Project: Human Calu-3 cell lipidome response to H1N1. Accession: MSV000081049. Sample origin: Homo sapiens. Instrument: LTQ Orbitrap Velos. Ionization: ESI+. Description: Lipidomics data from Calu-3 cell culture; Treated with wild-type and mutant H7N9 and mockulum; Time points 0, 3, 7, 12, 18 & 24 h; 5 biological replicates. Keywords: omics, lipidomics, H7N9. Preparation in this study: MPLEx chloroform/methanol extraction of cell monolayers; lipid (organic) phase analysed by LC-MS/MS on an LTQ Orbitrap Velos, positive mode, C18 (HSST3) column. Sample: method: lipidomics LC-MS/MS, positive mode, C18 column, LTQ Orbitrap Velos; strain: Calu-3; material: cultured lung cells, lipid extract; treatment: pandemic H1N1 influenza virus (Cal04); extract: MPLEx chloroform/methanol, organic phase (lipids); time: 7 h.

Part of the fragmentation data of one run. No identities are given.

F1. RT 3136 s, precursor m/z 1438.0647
706.5714:92 707.5935:6 720.6011:12 730.6309:4 731.6272:5 732.6072:100 746.6332:14 889.7089:6 915.6924:6 1379.1313:5

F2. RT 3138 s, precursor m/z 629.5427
91.0531:14 93.0687:34 95.0844:74 97.1001:23 105.0687:10 107.0843:30 109.0998:49 111.1155:11 119.0841:14 121.0996:41 123.1152:24 131.0837:12 133.0996:12 135.1150:28 163.1458:12 341.3005:95 395.3089:11 629.5413:100

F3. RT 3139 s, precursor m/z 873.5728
184.0622:5 283.0913:21 283.9586:5 589.6279:9 590.7372:15 591.7032:25 613.6229:100 688.7776:11 814.4612:7 841.7390:7 855.6277:18

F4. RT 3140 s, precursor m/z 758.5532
184.1254:100 185.0825:15 186.0050:6 699.3472:17 739.8914:4 740.5938:5

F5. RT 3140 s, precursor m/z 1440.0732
706.6068:75 707.5903:92 708.5695:19 720.6296:12 721.6310:11 732.6045:76 733.5913:100 734.6040:25 746.6769:12 747.6874:13 889.6682:5 890.6191:5 916.6061:6 1380.0573:8

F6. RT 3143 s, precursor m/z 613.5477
131.0797:7 157.0574:10 169.1422:7 171.0996:7 183.2123:6 185.0941:8 199.1404:11 203.2029:16 241.2201:6 253.2135:18 269.1691:100 271.2376:18 287.2321:17 309.2876:22 327.3818:8 343.2956:11 381.3985:7 423.2770:8

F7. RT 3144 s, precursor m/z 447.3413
149.0155:14 206.0673:5 219.2791:4 265.1873:4 288.1838:8 289.1573:100 307.1407:62 335.3120:5 341.0592:6 359.2833:4 385.2882:5 412.4152:6 429.3726:24 431.1560:17

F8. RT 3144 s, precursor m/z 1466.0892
732.6536:90 733.6281:100 734.5977:22 746.6208:11 747.6426:15 915.6440:5 916.7278:7 1406.1594:5

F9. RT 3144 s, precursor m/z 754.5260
146.9799:90 184.0710:27 549.4807:43 571.4619:100 695.4534:70 754.5262:45

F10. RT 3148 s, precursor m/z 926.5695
282.9799:45 600.4314:10 621.5114:11 644.6181:38 666.6053:36 699.7058:10 707.4774:14 723.6903:13 732.6479:67 746.4484:10 765.5317:12 774.5078:9 830.5879:14 846.1665:11 852.7037:10 890.7975:13 908.7357:100 909.8193:18

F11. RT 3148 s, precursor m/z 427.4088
125.1367:16 129.0353:9 138.9720:12 153.1606:7 165.1783:6 195.1714:5 199.0360:8 239.2389:6 269.2953:100 287.2935:5 367.3260:8 409.3785:15

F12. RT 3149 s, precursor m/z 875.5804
446.1173:5 589.3055:6 605.2020:5 612.6742:8 613.5198:20 615.5350:100 683.6439:6 690.7994:49 755.6409:6 757.5492:8 772.0701:6 793.9723:12 795.6340:5 816.7466:9 817.7992:5 821.8303:6 831.5803:9 857.6748:12

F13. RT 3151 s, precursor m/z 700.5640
146.9799:16 184.0705:33 252.2648:7 264.2650:100 282.2758:14 337.2704:4 495.4688:17 520.5030:10 641.4438:28

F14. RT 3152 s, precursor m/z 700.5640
641.4642:100 682.6602:17

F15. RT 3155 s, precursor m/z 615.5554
93.0687:5 95.0843:22 97.0999:70 99.1159:5 109.0998:18 111.1154:37 119.0841:5 121.0995:7 123.1149:9 125.1307:9 131.0830:5 133.0989:5 135.1151:10 149.1300:5 288.2365:6 291.2661:5 307.2948:7 615.5566:100

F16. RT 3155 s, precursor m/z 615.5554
149.1589:12 177.1147:14 191.1395:18 203.2606:18 204.2551:23 205.1634:22 269.3231:56 270.2808:59 271.2223:31 287.2247:22 289.3104:42 307.2685:100 309.3108:22 327.3152:27 347.3700:18 468.5521:17 598.3866:20 605.8343:12

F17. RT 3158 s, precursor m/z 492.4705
224.2341:13 236.2340:100 252.2652:12 254.2444:18 264.2648:94 282.2751:17

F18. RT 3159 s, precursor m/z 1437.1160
704.8644:6 705.6416:54 706.5641:4 732.5698:80 733.7208:5 746.6915:11 915.7683:100 916.8115:10

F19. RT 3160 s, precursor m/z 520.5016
252.2653:12 264.2650:100 282.2754:20 520.5012:4

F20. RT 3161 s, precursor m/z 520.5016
183.9633:10 252.1816:10 256.2580:13 264.2901:88 265.0299:7 265.7575:10 491.7809:7 502.5745:100 503.2647:7

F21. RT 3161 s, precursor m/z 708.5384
184.0708:100 185.0744:27 186.0751:12

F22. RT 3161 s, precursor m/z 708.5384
184.0171:100 185.0178:26 186.0243:14

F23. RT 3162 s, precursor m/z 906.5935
510.2922:18 656.7793:25 668.5530:8 686.7623:22 688.4185:9 689.9175:11 721.6643:9 726.8728:11 744.6559:90 782.6979:15 818.4099:9 846.6984:69 847.6124:100 848.6188:15 850.4388:8 888.7542:17 889.7494:12 898.7969:11

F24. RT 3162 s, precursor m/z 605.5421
93.0688:6 95.0844:85 97.1000:41 107.0842:8 109.0998:54 111.1155:20 121.0996:21 123.1153:28 135.1150:23 137.1306:13 149.1304:15 151.1461:7 163.1460:6 247.2385:8 265.2489:19 267.2648:8 293.2802:6 605.5429:100

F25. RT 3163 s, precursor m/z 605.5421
135.0071:6 137.0265:6 149.0955:9 151.1226:10 165.1207:8 193.1953:5 239.2256:14 247.1729:21 265.2991:100 266.2553:5 293.2764:38 321.3601:42 323.3410:6 349.2968:23 531.6077:28 549.5258:11 587.6527:6 588.6104:5

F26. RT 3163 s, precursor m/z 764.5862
184.0645:100 212.0329:8 269.2078:5 468.8565:7 480.4087:9 508.4329:5 549.5797:16 583.5591:9 623.7780:39 625.7570:5 666.4105:19 689.3645:6 705.7771:10 720.6309:15 732.5287:7 746.6968:30 747.6876:7 755.6986:5

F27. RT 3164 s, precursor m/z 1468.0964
732.6594:42 733.6614:85 734.6382:100 735.6370:63 736.7375:23 746.6528:6 747.6708:14 748.6384:16 749.6926:11 916.8392:5 917.6982:5 918.7742:5 1408.2531:5

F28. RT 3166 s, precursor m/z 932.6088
286.9453:48 309.3050:34 397.3713:21 484.2914:21 563.5403:27 628.3242:17 629.5342:36 649.0244:39 672.6218:25 684.9688:17 688.5106:28 870.7643:19 872.4645:81 873.7650:34 876.8533:18 914.9193:34 915.7521:25 932.6016:100

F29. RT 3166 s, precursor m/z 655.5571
91.0531:49 93.0687:36 95.0844:84 97.0999:28 105.0685:46 107.0841:21 109.0998:55 117.0683:18 119.0840:59 121.0995:24 123.1152:28 131.0837:23 133.0993:41 135.1150:15 145.0992:16 147.1147:24 203.1763:32 655.5566:100

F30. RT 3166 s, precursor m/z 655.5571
145.1234:12 159.1042:10 171.0548:10 185.1331:10 187.0927:9 201.1932:13 203.1189:26 215.1729:15 241.1573:12 255.2254:10 267.3282:19 297.2366:27 315.3684:18 341.3905:82 353.3684:12 371.2883:100 563.6290:12 581.6396:10

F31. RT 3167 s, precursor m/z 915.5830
104.1059:5 124.9982:4 184.0706:100 315.2641:12 341.3009:11 371.2905:7

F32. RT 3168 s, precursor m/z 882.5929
184.1042:100 271.2829:8 283.2578:31 329.3204:12 417.1540:10 444.3767:14 466.2523:6 625.7541:26 642.8237:20 666.6411:7 675.6729:7 795.9336:48 811.2284:10 819.7948:11 822.6854:22 823.6494:9 850.9629:6 864.8657:49

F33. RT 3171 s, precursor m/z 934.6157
247.1458:5 270.9510:4 286.9470:19 576.3375:5 629.6747:100 652.6041:4 728.6029:5 732.6772:8 733.6606:16 754.7756:8 813.7906:10 858.8923:5 874.5454:9 875.7280:9 888.7584:6 915.6520:12 916.8181:30 917.8179:6

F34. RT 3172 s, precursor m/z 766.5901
183.9997:100 583.5576:6 626.5636:4 631.7260:5 668.5391:7 706.6499:6 707.6184:22 748.6521:18 749.4489:9

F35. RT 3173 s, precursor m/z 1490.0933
732.6157:100 733.5891:13 746.5875:13 756.5914:14 757.6055:15 758.5746:94 772.5991:12 783.6830:5 915.6533:7 941.7843:5 1431.0614:6

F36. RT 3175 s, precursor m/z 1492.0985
732.5989:100 733.6135:100 734.6196:20 746.6252:14 747.6754:14 758.6478:88 759.6195:93 760.5919:44 772.7731:10 773.6979:18 774.7432:7 915.6663:5 916.7046:5 941.7847:5 942.8322:5 1432.2247:9 1433.1312:4

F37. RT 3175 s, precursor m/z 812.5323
184.0815:68 283.2182:6 486.4355:10 498.4390:6 510.3701:4 515.3586:10 526.4280:12 544.3693:7 584.4578:8 621.5729:8 626.6117:5 630.6730:5 712.7218:7 752.5891:11 753.5188:29 794.5007:100

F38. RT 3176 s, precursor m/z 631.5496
91.0531:13 93.0687:44 94.0718:10 95.0843:100 96.0877:18 97.0636:9 97.0999:37 107.0841:33 109.0998:56 111.1155:12 121.0996:42 122.1029:10 123.1152:24 135.1149:28 149.1301:13 341.3005:11 342.3039:18 343.3066:11

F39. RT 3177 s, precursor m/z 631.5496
265.3333:8 271.2501:6 272.3242:8 273.3023:5 293.3166:11 321.2980:7 341.2868:42 342.3274:100 343.3893:58 349.3845:9 557.6570:7

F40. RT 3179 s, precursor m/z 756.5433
184.0441:42 572.5505:14 573.5449:6 695.5825:10 696.5448:100 697.5211:40

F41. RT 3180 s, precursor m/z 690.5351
184.0112:100 508.4772:7 592.6523:5 594.5541:5 630.6031:28 631.7748:23 632.8744:6 646.4726:8 647.7937:8

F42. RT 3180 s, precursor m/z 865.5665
184.0858:8 327.3038:11 385.4521:13 415.4080:8 498.2952:13 507.1212:4 553.3857:10 648.2982:5 710.7323:12 779.5275:6 807.6002:42 808.8184:7 812.8948:5 848.6553:100 849.5654:14

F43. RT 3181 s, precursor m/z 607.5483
135.0588:9 136.1323:8 149.0981:8 151.1185:10 165.1732:7 247.2458:23 250.3098:15 265.2122:79 266.2167:100 267.2943:91 268.2420:44 269.3067:23 321.3072:7 322.3443:23 323.2400:16 532.9944:12 533.6606:26 551.5440:23

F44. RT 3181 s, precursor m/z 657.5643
91.0531:79 92.0564:30 93.0687:41 95.0844:100 96.0877:40 105.0685:63 106.0717:23 107.0840:24 109.0998:47 117.0686:19 119.0839:67 120.0875:18 121.0992:22 123.1156:23 131.0837:25 133.0992:36 134.1029:21 145.0992:17

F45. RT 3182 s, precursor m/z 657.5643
144.9776:20 157.1605:23 185.1238:29 203.2212:28 204.1360:22 215.1261:29 216.1358:20 230.2089:20 267.2225:25 315.3488:20 341.2771:47 342.3359:75 343.3095:49 371.3199:50 372.3081:100 373.3549:79 583.6901:36 639.5153:23

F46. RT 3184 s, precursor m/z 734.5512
184.0255:100 185.0132:30 186.0239:14 482.4120:5

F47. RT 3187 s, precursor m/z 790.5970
183.9671:100 524.6401:6 605.6530:23 649.5878:30 731.5551:11 772.7563:5

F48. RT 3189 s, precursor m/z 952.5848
281.2383:20 521.4021:6 595.4354:6 611.4251:7 655.4216:9 692.5071:14 693.6716:6 758.5400:100 759.2236:11 794.7877:6 807.8245:6 876.8319:6 892.6588:9 895.7156:8 919.4692:7 934.8529:23 935.7982:20 943.7429:11

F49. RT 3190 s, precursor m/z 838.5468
184.0888:39 185.0070:8 508.4456:9 534.3743:7 778.4778:12 779.6425:43 804.9589:5 820.7163:100 826.7999:43

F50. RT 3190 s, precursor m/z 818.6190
184.0019:100 185.0795:18 389.4298:6 507.5355:7 523.0460:12 561.4716:9 581.0278:6 605.6947:6 633.7159:38 635.4843:18 677.6421:13 731.6385:9 759.6602:80 760.6865:34 775.4465:10 786.6447:10 800.7390:41 801.6196:8

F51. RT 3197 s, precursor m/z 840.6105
184.1111:16 413.4368:6 476.4731:17 480.2553:5 488.3867:5 504.3704:7 589.7920:6 627.5477:12 654.5925:12 655.5722:100 657.7436:8 699.6357:62 780.6821:27 781.6729:35 804.5361:10 822.7488:37 823.5903:5 840.6162:5

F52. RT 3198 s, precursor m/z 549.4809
93.0688:14 95.0844:100 97.1000:40 107.0842:16 109.0998:67 111.1154:24 121.0995:51 123.1152:34 135.1151:42 137.1306:19 149.1304:19 163.1461:8 211.2026:7 219.2070:8 237.2180:15 239.2332:9 265.2490:8 549.4802:57

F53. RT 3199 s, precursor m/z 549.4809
135.0276:30 139.0158:12 164.0684:13 219.1003:43 237.2864:100 238.2643:16 257.2407:16 265.1899:9 313.3397:38 321.3383:14 378.2206:16 476.3866:24 493.3743:27 494.0800:28 521.4824:41 527.2090:41 531.7932:63 534.0428:32

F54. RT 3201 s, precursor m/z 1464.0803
705.6632:13 706.6560:13 732.6328:100 746.6398:14 758.6458:29 759.7379:8 915.7981:6 941.6824:15 942.7722:4

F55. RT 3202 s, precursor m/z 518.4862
250.2499:13 262.2495:100 280.2601:16

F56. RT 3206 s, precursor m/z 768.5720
183.9540:100 185.0559:18 186.0788:11 585.5486:10 709.6018:4 750.7542:6

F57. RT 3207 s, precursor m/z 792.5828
184.0647:100 620.4376:5 733.7531:12

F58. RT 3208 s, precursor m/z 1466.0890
706.6553:33 707.5809:35 708.5868:5 732.6211:82 733.6147:100 734.5505:30 746.6133:14 747.7337:12 758.6562:37 759.6030:44 760.6512:8 772.7411:7 773.8226:5 915.7076:6 916.6768:8 942.6676:10 943.8580:6 1406.2682:7

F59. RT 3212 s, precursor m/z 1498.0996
716.6873:11 732.6050:56 740.6318:37 746.6855:9 754.7583:6 758.6535:31 766.6476:100 772.7449:5 780.6376:12 782.7097:7 915.7197:8 1439.3226:5

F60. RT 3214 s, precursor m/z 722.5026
91.0532:8 93.0688:9 95.0844:7 105.0686:6 107.0842:7 117.0684:7 119.0841:10 121.0996:6 129.0529:8 131.0839:10 133.0993:6 145.0993:6 146.9798:10 184.0708:100 185.0743:19 266.2806:15 359.2535:37 364.2564:19

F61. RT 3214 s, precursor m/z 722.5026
184.0158:12 359.2802:32 362.2697:5 364.2715:100 597.5708:9 598.5585:25 704.5822:19

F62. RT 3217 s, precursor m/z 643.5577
91.0532:16 93.0687:61 95.0844:83 97.1000:31 105.0685:16 107.0842:49 109.0998:57 111.1153:13 119.0840:11 121.0996:46 123.1153:28 131.0837:10 133.0995:12 135.1150:33 137.1307:11 149.1303:10 191.1765:26 643.5559:100

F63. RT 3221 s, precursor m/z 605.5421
93.0687:4 95.0844:53 97.1000:28 107.0842:5 109.0999:37 111.1155:12 121.0996:14 123.1153:17 135.1150:13 137.1308:7 149.1304:10 151.1462:4 163.1463:5 165.1618:4 247.2387:8 265.2492:21 267.2647:9 605.5422:100

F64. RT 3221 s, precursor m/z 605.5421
135.1149:7 137.0379:5 149.1208:6 151.0524:5 163.1877:5 165.1234:4 247.1935:22 249.2769:8 265.2124:100 267.2246:40 321.2648:45 531.5598:23 549.6341:5

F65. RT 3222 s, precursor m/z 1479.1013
720.5908:96 721.6014:89 722.6688:13 734.7380:15 735.7111:15 747.6506:4 758.6237:87 759.6429:100 760.6397:18 772.6589:13 773.6448:15 904.8806:6 941.7365:6 942.7943:6 1420.2649:9 1421.2498:5

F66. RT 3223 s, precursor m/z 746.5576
184.0758:70 198.2551:7 308.9229:10 408.3558:22 622.6321:100 623.6287:14 649.8221:12 686.6436:5 711.5038:24 744.6903:20

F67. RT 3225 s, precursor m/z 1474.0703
714.6105:15 715.5753:20 716.5958:100 730.6864:8 732.6879:9 742.6276:20 758.6254:77 759.6690:23 760.6772:4 767.6302:4 772.7268:12 899.7109:4 941.7390:10 1415.0289:6

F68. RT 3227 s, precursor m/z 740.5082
95.0844:4 184.0708:60 203.1766:8 239.2335:4 313.2696:51 330.2750:5 599.4946:100 600.4992:7

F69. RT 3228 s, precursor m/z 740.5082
184.1414:100 210.9995:4 403.2079:5 455.3770:6 457.2399:5 500.3910:14 599.0607:14 599.7021:21 600.9730:8 617.2638:5 680.6870:4 681.7273:5 688.6904:8 697.5983:24

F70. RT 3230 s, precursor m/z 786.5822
184.0105:100 185.0224:20 186.0652:13

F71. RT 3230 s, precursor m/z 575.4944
93.0687:19 95.0844:74 97.1000:41 107.0842:20 109.0998:50 111.1154:21 121.0996:68 123.1153:27 135.1150:64 137.1306:17 149.1304:28 153.1252:10 163.1460:11 219.2074:12 237.2181:27 247.2388:12 265.2490:25 575.4952:100

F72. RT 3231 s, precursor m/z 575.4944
122.9449:20 133.0952:31 149.1176:39 164.0755:27 175.1682:25 219.2467:51 239.2999:45 247.2150:100 249.1943:23 263.3253:18 335.2343:33 465.6927:22 483.5204:28 501.5576:34 519.4128:22 548.2142:19 555.4290:18 558.5385:33

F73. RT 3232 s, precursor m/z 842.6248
184.1300:100 401.3074:4 492.5084:5 528.4277:5 541.1404:5 556.6775:8 575.7697:5 657.9697:9 659.7386:21 744.7153:8 755.6212:9 782.6084:20 783.7938:41 824.7401:26 825.6587:6

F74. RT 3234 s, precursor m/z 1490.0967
731.8947:5 732.6387:88 746.6144:13 758.6683:100 772.6581:13 784.6633:5 915.8152:6 1431.2450:6
